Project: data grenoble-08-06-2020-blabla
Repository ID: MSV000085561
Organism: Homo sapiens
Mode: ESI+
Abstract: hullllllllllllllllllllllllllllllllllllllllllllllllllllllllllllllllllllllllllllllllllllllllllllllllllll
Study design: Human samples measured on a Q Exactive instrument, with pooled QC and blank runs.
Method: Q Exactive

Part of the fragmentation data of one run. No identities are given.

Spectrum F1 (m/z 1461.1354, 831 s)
strong (>30%): 86.097 184.073
medium (5-30%): 60.082 71.074 98.984 125.000 1461.134
weak (<5%): 104.107

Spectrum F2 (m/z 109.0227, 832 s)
strong (>30%): 86.007 87.005
medium (5-30%): 77.002 95.012 96.010 98.013 109.023
weak (<5%): 67.055 70.943 74.998 77.999

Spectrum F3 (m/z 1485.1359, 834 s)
strong (>30%): 86.097 184.073
medium (5-30%): 60.082 71.074 98.985 125.000 1485.134
weak (<5%): 104.107

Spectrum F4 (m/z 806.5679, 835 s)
strong (>30%): 86.097 184.073 806.565
medium (5-30%): 60.082 125.000 146.982
weak (<5%): 71.074 98.985 104.107

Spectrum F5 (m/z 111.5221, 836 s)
strong (>30%): 88.005 89.002 97.010 98.008
medium (5-30%): 54.995 63.899 96.945 100.012 106.016
weak (<5%): 56.903

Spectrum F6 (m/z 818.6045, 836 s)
strong (>30%): 86.097 184.073 818.601
medium (5-30%): 60.082 71.074 125.000
weak (<5%): 98.984 104.107 146.981 185.077

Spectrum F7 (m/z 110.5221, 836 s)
strong (>30%): 87.005
medium (5-30%): 77.999 88.005 96.010 97.010
weak (<5%): 99.014

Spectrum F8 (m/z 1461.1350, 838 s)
strong (>30%): 86.097 184.073
medium (5-30%): 60.082 71.074 98.985 125.000 1461.133
weak (<5%): 56.050 104.107

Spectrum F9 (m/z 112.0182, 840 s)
strong (>30%): 89.002 98.008
medium (5-30%): 79.997 83.086 88.005 97.010 100.012 107.013 112.018
weak (<5%): 70.960 93.093

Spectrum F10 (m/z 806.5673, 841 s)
strong (>30%): 86.097 184.073 806.564
medium (5-30%): 60.081 71.074 125.000 146.981
weak (<5%): 67.055 98.984 104.107

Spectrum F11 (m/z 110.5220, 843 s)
strong (>30%): 87.005
medium (5-30%): 77.999 88.005 96.010 97.010

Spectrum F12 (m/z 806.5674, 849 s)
strong (>30%): 86.097 184.073 806.564
medium (5-30%): 60.082 71.074 125.000 146.982
weak (<5%): 67.055 81.070 95.086 98.984 104.107

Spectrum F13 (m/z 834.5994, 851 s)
strong (>30%): 86.097 184.073 834.597
medium (5-30%): 60.082 125.000
weak (<5%): 71.074 98.984 104.107 146.981

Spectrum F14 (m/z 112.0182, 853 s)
strong (>30%): 89.002 98.008
medium (5-30%): 55.055 79.997 88.005 97.010 100.012 112.018

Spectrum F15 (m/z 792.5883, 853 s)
strong (>30%): 86.097 184.073 792.584
medium (5-30%): 60.082 71.074 125.000
weak (<5%): 57.071 67.055 91.055 98.984 104.107 146.982 651.534

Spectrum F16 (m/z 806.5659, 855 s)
strong (>30%): 86.097 184.073 806.564
medium (5-30%): 60.082 71.074 125.000 146.981
weak (<5%): 57.071 67.055 69.070 79.055 81.070 93.070 95.086 98.984 104.107

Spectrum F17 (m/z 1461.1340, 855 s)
strong (>30%): 86.097 184.073
medium (5-30%): 60.082 71.074 98.984 125.000 1461.134
weak (<5%): 56.050 104.107

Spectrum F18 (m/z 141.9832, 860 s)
strong (>30%): 59.931 118.967 141.983
weak (<5%): 96.946

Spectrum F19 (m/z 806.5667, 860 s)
strong (>30%): 86.097 184.073 806.564
medium (5-30%): 60.082 71.074 125.000 146.982
weak (<5%): 57.071 67.055 81.071 93.070 95.086 98.984 104.107

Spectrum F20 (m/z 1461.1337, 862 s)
strong (>30%): 86.097 184.073
medium (5-30%): 60.081 71.074 98.984 125.000 1461.132
weak (<5%): 104.107 185.077

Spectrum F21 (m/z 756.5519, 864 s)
strong (>30%): 86.097 184.073 756.551
medium (5-30%): 60.082 71.074 125.000
weak (<5%): 57.071 98.985 104.107 146.982

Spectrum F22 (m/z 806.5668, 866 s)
strong (>30%): 86.097 184.073 806.564
medium (5-30%): 60.082 71.074 125.000 146.981
weak (<5%): 57.071 67.055 81.070 95.086 98.984 104.107

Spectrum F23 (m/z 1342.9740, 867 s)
strong (>30%): 146.982 804.549
medium (5-30%): 57.071 86.097 621.484
weak (<5%): 55.055 67.055 69.071 71.074 71.086 79.055 81.071 85.102 91.055 93.070 95.086 105.070 313.273

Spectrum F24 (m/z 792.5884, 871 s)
strong (>30%): 86.097 184.073 792.586
medium (5-30%): 60.082 71.074 125.000
weak (<5%): 98.984 104.107 146.982 651.533 780.548

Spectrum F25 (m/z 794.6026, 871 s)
strong (>30%): 86.097 184.073 794.601
medium (5-30%): 60.081 125.000
weak (<5%): 71.074 98.984 104.107 146.982 185.076

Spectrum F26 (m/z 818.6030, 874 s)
strong (>30%): 86.097 184.073 818.601
medium (5-30%): 60.082 71.074 125.000 146.982
weak (<5%): 57.071 98.984 104.107

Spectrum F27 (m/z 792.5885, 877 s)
strong (>30%): 86.097 184.073 792.585
medium (5-30%): 60.082 125.000 146.982
weak (<5%): 57.071 67.055 71.074 71.086 81.070 91.055 93.070 95.086 98.984 104.107 651.532 780.550

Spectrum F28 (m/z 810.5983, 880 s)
strong (>30%): 86.097 184.073 810.597
medium (5-30%): 60.082 125.000 146.981
weak (<5%): 71.073 98.984 104.107 185.076

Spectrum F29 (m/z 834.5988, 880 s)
strong (>30%): 86.097 184.073 834.597
medium (5-30%): 60.082 71.074 125.000
weak (<5%): 98.985 104.107 146.981

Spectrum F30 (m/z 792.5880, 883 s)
strong (>30%): 86.097 184.073 792.586
medium (5-30%): 60.082 125.000
weak (<5%): 57.071 67.055 71.074 98.984 104.107 146.981 651.533 780.545
